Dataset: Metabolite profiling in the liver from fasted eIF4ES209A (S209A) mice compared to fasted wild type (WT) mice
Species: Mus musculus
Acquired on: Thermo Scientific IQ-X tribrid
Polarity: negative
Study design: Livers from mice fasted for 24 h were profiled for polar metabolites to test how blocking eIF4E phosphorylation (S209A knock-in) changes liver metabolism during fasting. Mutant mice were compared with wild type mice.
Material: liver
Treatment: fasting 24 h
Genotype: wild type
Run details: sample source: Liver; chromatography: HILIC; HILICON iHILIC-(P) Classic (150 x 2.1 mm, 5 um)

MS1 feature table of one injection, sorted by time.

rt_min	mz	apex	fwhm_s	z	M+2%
7.67	675.121	4.1e4	6	-	-
7.67	114.020	4.0e4	10	-	-
7.67	160.007	3.7e4	7	-	-
7.67	253.050	3.7e4	7	-	-
7.67	197.056	3.3e4	10	-	-
7.67	97.041	3.1e4	10	-	-
7.67	317.135	3.1e4	6	-	-
7.67	81.287	3.0e4	7	-	-
7.67	283.265	2.8e4	16	-	-
7.67	631.177	2.4e4	6	-	-
7.67	245.087	2.4e4	9	-	-
7.67	313.114	2.1e4	7	-	-
7.67	252.018	2.1e4	9	-	-
7.67	163.284	2.0e4	7	-	-
7.67	144.013	2.0e4	7	-	-
7.67	349.045	1.9e4	7	-	-
7.67	210.088	1.9e4	7	-	-
7.67	72.683	1.7e4	6	-	-
7.67	76.770	1.7e4	7	-	-
7.67	141.067	1.4e4	10	-	-
7.67	76.771	1.3e4	7	-	-
7.69	458.048	9.9e4	7	-	-
7.69	98.025	9.6e4	55	-	-
7.69	328.059	9.6e4	9	-	-
7.69	257.055	7.7e4	7	-	-
7.69	431.091	7.4e4	9	-	-
7.69	96.009	5.5e4	49	-	-
7.69	418.070	4.8e4	6	-	-
7.69	214.049	3.2e4	9	-	-
7.69	95.025	2.6e4	41	-	-
7.69	304.668	2.1e4	9	-	-
7.69	307.495	2.0e4	7	-	-
7.69	291.049	1.6e4	6	-	-
7.69	171.078	1.5e4	25	-	-
7.69	185.057	1.5e4	9	-	-
7.69	93.019	1.3e4	55	-	-
7.72	222.978	6.4e4	6	-	-
7.72	808.171	5.7e4	7	-	-
7.72	365.136	4.6e4	9	-	-
7.72	214.058	4.3e4	6	-	-
7.72	288.109	3.7e4	7	-	-
7.72	101.061	3.2e4	12	-	-
7.72	949.169	3.1e4	6	1	-
7.72	321.088	2.6e4	9	-	-
7.72	260.024	2.6e4	7	-	-
7.72	332.110	2.4e4	6	-	-
7.72	107.688	2.3e4	4	-	-
7.72	83.050	2.1e4	6	-	-
7.72	338.066	1.6e4	19	-	-
7.72	135.045	1.3e4	62	-	-
7.74	774.094	1.9e5	7	1	8
7.74	103.004	9.9e4	9	-	-
7.74	335.065	9.5e4	9	-	-
7.74	73.567	7.7e4	12	-	-
7.74	341.109	6.6e4	10	-	-
7.74	189.054	2.9e4	9	-	-
7.74	210.911	2.4e4	9	-	-
7.74	535.120	1.6e4	7	-	-
7.74	611.104	1.6e4	6	-	-
7.74	300.049	1.4e4	6	-	-
7.77	144.067	1.7e5	9	-	-
7.77	851.165	4.3e4	7	-	-
7.77	787.117	3.4e4	10	-	-
7.77	100.077	1.8e4	9	-	-
7.77	258.039	1.7e4	6	-	-
7.77	247.014	1.7e4	9	-	-
7.77	73.678	1.6e4	10	-	-
7.77	269.523	1.5e4	7	-	-
7.77	287.982	1.4e4	10	-	-
7.79	993.656	6.5e4	6	2	-
7.79	231.062	4.2e4	10	-	-
7.79	147.043	3.7e4	9	-	-
7.79	687.107	3.7e4	7	1	-
7.79	662.604	2.9e4	7	-	-
7.79	927.150	2.5e4	9	1	-
7.79	408.012	2.4e4	9	-	-
7.79	315.081	2.1e4	7	-	-
7.79	760.079	1.7e4	10	-	-
7.79	165.524	1.4e4	9	-	-
7.79	73.680	1.3e4	9	-	-
7.79	165.529	1.3e4	7	-	-
7.79	89.906	1.3e4	6	-	-
7.81	335.075	3.8e4	10	-	-
7.81	831.137	2.5e4	9	-	-
7.81	192.043	2.3e4	9	-	-
7.84	558.065	1.2e5	13	1	-
7.84	829.138	2.5e4	6	-	-
7.84	208.029	1.5e4	9	-	-
7.84	684.083	1.2e4	10	-	-
7.86	378.098	8.8e4	9	1	-
7.86	245.971	1.4e4	7	-	-
7.89	232.083	2.1e5	8	1	-
7.89	200.057	2.0e5	7	1	-
7.89	261.073	1.6e5	8	1	-
7.89	247.094	1.6e5	7	1	9
7.89	204.051	1.1e5	8	1	-
7.89	243.062	1.1e5	8	1	8
7.89	225.062	8.0e4	9	-	-
7.89	175.061	5.8e4	12	-	-
7.89	182.046	4.8e4	7	-	-
7.89	321.131	4.4e4	10	-	-
7.89	427.103	2.7e4	7	-	-
7.89	183.971	2.7e4	7	-	-
7.89	260.078	2.6e4	12	-	-
7.89	267.072	2.5e4	10	-	-
7.89	359.121	2.2e4	6	-	-
7.89	375.070	2.2e4	8	-	-
7.89	174.088	2.1e4	8	-	-
7.89	314.065	2.0e4	6	-	-
7.89	291.084	1.8e4	10	-	-
7.89	317.055	1.6e4	6	-	-
7.89	120.997	1.6e4	6	-	-
7.89	259.013	1.5e4	10	-	-
7.89	141.056	1.5e4	12	-	-
7.89	303.120	1.4e4	6	-	-
7.89	173.057	1.4e4	10	-	-
7.89	245.033	1.3e4	34	-	-
7.91	257.043	1.4e5	7	-	-
7.91	450.173	1.1e5	6	1	-
7.91	298.024	8.7e4	9	1	-
7.91	265.083	8.1e4	7	1	-
7.91	211.001	7.7e4	10	-	-
7.91	163.025	7.5e4	10	-	-
7.91	166.975	7.1e4	15	-	-
7.91	125.900	6.2e4	26	-	-
7.91	261.029	6.2e4	7	-	-
7.91	305.045	6.1e4	28	-	-
7.91	264.109	6.0e4	7	-	-
7.91	348.087	5.9e4	10	-	-
7.91	140.072	5.9e4	18	-	-
7.91	171.006	5.8e4	9	-	-
7.91	157.051	5.3e4	18	-	-
7.91	88.988	5.3e4	9	-	-
7.91	170.997	5.2e4	13	-	-
7.91	173.046	4.6e4	7	-	-
7.91	177.040	4.3e4	18	-	-
7.91	215.056	4.3e4	7	-	-
7.91	224.166	4.1e4	7	-	-
7.91	278.088	4.1e4	7	-	-
7.91	133.014	3.9e4	20	-	-
7.91	236.078	3.9e4	9	-	-
7.91	246.017	3.7e4	13	-	-
7.91	118.999	3.7e4	20	-	-
7.91	182.013	3.6e4	7	-	-
7.91	145.014	3.1e4	10	-	-
7.91	259.094	3.1e4	6	-	-
7.91	307.103	3.0e4	9	-	-
7.91	239.140	3.0e4	21	-	-
7.91	173.009	3.0e4	7	-	-
7.91	226.996	2.8e4	12	-	-
7.91	126.056	2.8e4	22	-	-
7.91	196.986	2.7e4	13	-	-
7.91	304.061	2.5e4	9	-	-
7.91	184.062	2.4e4	20	-	-
7.91	238.109	2.3e4	18	-	-
7.91	268.050	2.3e4	6	-	-
7.91	185.057	2.1e4	7	-	-
7.91	229.072	2.1e4	12	-	-
7.91	345.142	1.9e4	6	-	-
7.91	322.046	1.8e4	6	-	-
7.91	215.033	1.7e4	6	-	-
7.91	316.034	1.7e4	10	-	-
7.91	406.002	1.6e4	7	-	-
7.91	72.009	1.6e4	9	-	-
7.91	142.999	1.5e4	6	-	-
7.91	358.093	1.4e4	9	-	-
7.91	318.095	1.2e4	6	-	-
7.94	123.902	1.6e5	27	-	-
7.94	121.030	1.4e5	21	1	-
7.94	281.045	6.6e4	13	-	-
7.94	237.125	6.5e4	15	-	-
7.94	112.988	4.0e4	21	-	-
7.94	102.020	3.4e4	10	-	-
7.94	100.934	2.7e4	7	-	-
7.94	203.056	2.6e4	18	-	-
7.94	247.039	2.6e4	6	-	-
7.94	127.897	2.3e4	29	-	-
7.94	579.063	2.1e4	9	-	-
7.94	115.921	1.9e4	7	-	-
7.94	186.041	1.8e4	23	-	-
7.94	191.056	1.7e4	10	-	-
7.94	185.046	1.3e4	12	-	-
7.96	159.030	1.1e5	7	-	-
7.96	150.034	7.3e4	9	-	-
7.96	276.109	6.5e4	7	-	-
7.96	187.061	4.4e4	9	-	-
7.96	89.044	3.0e4	22	-	-
7.96	213.052	2.2e4	6	-	-
7.96	143.071	2.1e4	9	-	-
7.96	194.970	2.0e4	18	-	-
7.96	209.013	1.8e4	10	-	-
7.96	143.976	1.7e4	6	-	-
7.96	458.180	1.3e4	7	-	-
7.99	211.038	1.4e5	7	-	-
7.99	114.020	1.2e5	9	-	-
7.99	682.128	8.6e4	12	1	-
7.99	130.051	5.9e4	10	-	-
7.99	272.054	4.4e4	9	1	-
7.99	396.116	3.8e4	9	-	-
7.99	154.012	3.2e4	9	-	-
7.99	521.132	3.0e4	9	-	-
7.99	324.076	2.1e4	7	-	-
7.99	133.027	2.1e4	7	-	-
7.99	290.088	1.5e4	10	-	-
7.99	250.003	1.4e4	6	-	-
8.01	142.051	2.0e5	9	1	-
8.01	308.099	1.7e5	9	1	-
8.01	262.093	1.1e5	10	1	11
8.01	154.028	5.0e4	9	-	-
8.01	580.122	4.5e4	11	1	-
8.01	213.017	4.1e4	10	-	-
8.01	289.104	2.8e4	9	-	-
8.01	243.099	2.8e4	12	-	-
8.01	98.061	2.3e4	9	-	-
8.01	561.112	2.1e4	8	-	-
8.01	96.046	1.7e4	10	-	-
8.01	742.175	1.4e4	6	-	-
8.01	429.105	1.3e4	6	-	-
8.04	116.072	1.1e5	14	-	-
8.04	85.123	6.0e4	9	-	-
8.04	234.697	5.4e4	8	3	-
8.04	357.089	5.4e4	17	-	-
8.04	315.023	4.1e4	9	-	-
8.04	788.087	4.0e4	11	1	-
8.04	397.115	3.7e4	8	-	-
8.04	85.125	3.7e4	9	-	-
8.04	547.084	3.6e4	6	-	-
8.04	265.025	3.4e4	9	-	-
8.04	381.543	3.1e4	8	2	-
8.04	116.047	3.0e4	9	-	-
8.04	343.128	2.7e4	6	-	-
8.04	308.031	2.5e4	9	-	-
8.04	254.034	2.0e4	9	-	-
8.04	620.101	1.8e4	8	-	-
8.04	582.144	1.6e4	6	-	-
8.04	140.012	1.6e4	9	-	-
8.04	236.031	1.5e4	9	-	-
8.04	187.025	1.4e4	15	-	-
8.04	85.235	1.4e4	8	-	-
8.06	290.034	9.9e4	9	1	-
8.06	168.043	8.0e4	8	-	-
8.06	949.174	7.9e4	6	1	-
8.06	225.065	7.0e4	8	-	-
8.06	95.962	5.5e4	8	-	-
8.06	152.012	5.3e4	8	-	-
8.06	198.041	3.4e4	9	-	-
8.06	280.036	3.1e4	6	-	-
8.06	124.040	2.8e4	21	-	-
8.06	154.051	2.6e4	9	-	-
8.06	474.084	2.1e4	6	-	-
8.06	242.080	2.0e4	9	-	-
8.06	339.079	1.6e4	11	-	-
8.06	225.099	1.3e4	8	-	-
8.09	122.985	1.0e5	9	-	-
8.09	87.045	8.3e4	9	-	-
8.09	307.115	2.9e4	9	-	-
8.09	162.041	2.6e4	9	-	-
8.09	144.030	2.2e4	11	-	-
8.09	393.535	2.1e4	9	2	-
8.09	243.028	1.9e4	11	-	-
8.09	79.957	1.8e4	9	-	-
8.09	355.088	1.7e4	14	-	-
8.11	304.115	1.7e5	9	1	-
8.11	343.091	3.8e4	8	-	-
8.11	245.078	3.2e4	8	-	-
8.11	202.036	3.1e4	6	-	-
8.11	111.508	3.0e4	8	-	-
8.11	227.067	2.3e4	6	-	-
8.11	217.083	2.2e4	8	-	-
8.11	184.038	2.2e4	8	-	-
8.11	250.093	2.1e4	8	-	-
8.11	492.113	1.8e4	8	-	-
8.11	162.077	1.3e4	8	-	-
8.14	200.057	1.6e5	6	1	-
8.14	108.530	9.6e4	8	-	-
8.14	156.067	8.5e4	6	-	-
8.14	382.100	3.6e4	8	-	-
8.17	423.030	1.1e5	9	1	-
8.17	176.936	6.5e4	11	-	-
8.17	86.517	6.0e4	5	-	-
8.17	349.089	4.4e4	6	-	-
8.17	301.966	3.7e4	8	-	-
8.17	84.009	2.7e4	18	-	-
8.17	191.997	1.9e4	6	-	-
8.17	273.966	1.8e4	6	-	-
8.17	194.013	1.5e4	6	-	-
8.17	157.027	1.3e4	6	-	-
8.19	131.083	2.1e5	9	1	-
8.19	239.023	4.3e4	9	-	-
8.19	529.118	4.0e4	6	-	-
8.19	445.052	1.3e4	6	-	-
8.22	116.983	6.3e4	27	-	-
8.22	333.059	6.1e4	8	-	-
8.22	595.044	2.8e4	8	-	-
8.22	396.037	1.9e4	6	-	-
8.22	354.073	1.5e4	9	-	-
8.24	73.029	1.8e5	9	-	-
8.24	478.090	1.0e5	9	1	-
8.24	518.069	1.0e5	9	1	-
8.24	192.989	7.8e4	9	-	-
8.24	515.034	7.5e4	8	-	-
8.24	472.063	5.6e4	9	-	-
8.24	537.016	5.4e4	6	-	-
8.24	365.002	5.2e4	6	-	-
8.24	382.095	2.4e4	6	-	-
8.24	85.755	2.3e4	8	-	-
8.24	709.027	2.1e4	6	-	-
8.24	152.996	2.1e4	8	-	-
8.24	367.065	2.0e4	17	-	-
8.24	194.970	1.9e4	30	-	-
8.24	253.998	1.6e4	8	-	-
8.24	366.966	1.5e4	6	-	-
8.24	834.116	1.4e4	9	-	-
8.24	208.962	1.4e4	9	-	-
8.24	230.997	1.4e4	8	-	-
8.24	261.008	1.3e4	11	-	-
8.24	296.021	1.3e4	9	-	-
8.24	122.976	1.2e4	50	-	-
8.27	171.013	2.2e5	6	-	-
8.27	203.067	2.0e5	8	1	-
8.27	171.015	1.6e5	8	-	-
8.27	270.932	1.5e5	12	1	-
8.27	185.057	1.4e5	8	1	-
8.27	171.017	6.0e4	8	-	-
8.27	117.015	6.0e4	12	-	-
8.27	375.081	4.5e4	6	-	-
8.27	343.045	4.2e4	6	-	-
8.27	250.973	3.9e4	8	-	-
8.27	171.020	3.7e4	8	-	-
8.27	640.143	3.6e4	8	1	-
8.27	122.025	2.9e4	26	-	-
8.27	677.077	2.8e4	6	-	-
8.27	154.975	2.5e4	17	-	-
8.27	85.756	2.4e4	8	-	-
8.27	363.034	2.4e4	17	-	-
8.27	560.080	2.2e4	8	-	-
8.27	513.123	2.0e4	9	-	-
8.27	383.015	2.0e4	8	-	-
8.27	229.083	2.0e4	9	-	-
8.27	286.093	2.0e4	8	-	-
8.27	268.983	1.6e4	9	-	-
8.27	171.598	1.4e4	6	-	-
8.27	170.417	1.4e4	6	-	-
8.29	468.129	1.6e5	9	1	-
8.29	331.126	6.0e4	7	1	-
8.29	166.015	3.0e4	9	-	-
8.29	365.049	2.9e4	17	-	-
8.29	216.135	2.8e4	9	-	-
8.29	254.034	2.5e4	8	-	-
8.29	475.063	2.0e4	6	-	-
8.29	419.063	1.7e4	7	-	-
8.29	455.154	1.5e4	9	-	-
8.29	204.051	1.4e4	9	-	-
8.32	117.024	1.3e5	9	1	6
8.32	174.052	3.6e4	9	-	-
8.32	173.540	3.2e4	9	-	-
8.32	362.032	3.2e4	17	-	-
8.32	303.049	3.2e4	7	-	-
8.32	253.050	2.9e4	12	-	-
8.32	670.092	2.8e4	11	1	-
8.32	624.085	1.6e4	11	-	-
8.32	165.059	1.5e4	7	-	-
8.32	657.086	1.4e4	6	-	-
8.32	274.105	1.3e4	15	-	-
8.32	517.025	1.3e4	6	-	-
8.34	459.031	6.2e4	6	-	-
8.34	138.980	4.9e4	12	-	-
8.34	630.113	4.2e4	11	1	-
8.34	280.023	4.0e4	7	-	-
8.34	792.165	2.9e4	7	-	-
8.34	80.757	2.7e4	9	-	-
8.34	161.011	2.3e4	11	-	-
8.34	80.758	2.3e4	11	-	-
8.34	571.085	2.0e4	7	-	-
8.34	71.896	1.9e4	7	-	-
8.34	334.126	1.6e4	11	-	-
8.34	71.897	1.4e4	7	-	-
8.34	236.078	1.3e4	8	-	-
8.34	480.183	1.2e4	7	-	-
8.37	103.004	1.4e5	9	-	-
8.37	247.049	8.0e4	14	1	-
8.37	319.044	6.2e4	9	-	-
8.37	345.011	4.3e4	9	-	-
8.37	531.051	2.1e4	8	-	-
8.37	605.127	1.8e4	8	-	-
8.39	558.065	1.5e5	9	1	-
8.39	811.136	9.2e4	8	1	-
8.39	258.039	8.9e4	9	-	-
8.39	230.022	6.4e4	14	1	-
8.39	422.954	4.1e4	12	1	-
8.39	659.114	3.8e4	8	-	-
8.39	448.113	3.2e4	18	1	-
8.39	717.119	2.6e4	8	-	-
8.39	517.071	1.5e4	11	-	-
8.39	582.074	1.3e4	6	-	-
8.42	133.014	1.6e5	9	-	-
8.42	193.035	1.5e5	20	1	-
8.42	530.106	3.9e4	9	-	-
8.42	171.041	2.9e4	9	-	-
8.42	416.027	2.3e4	8	-	-
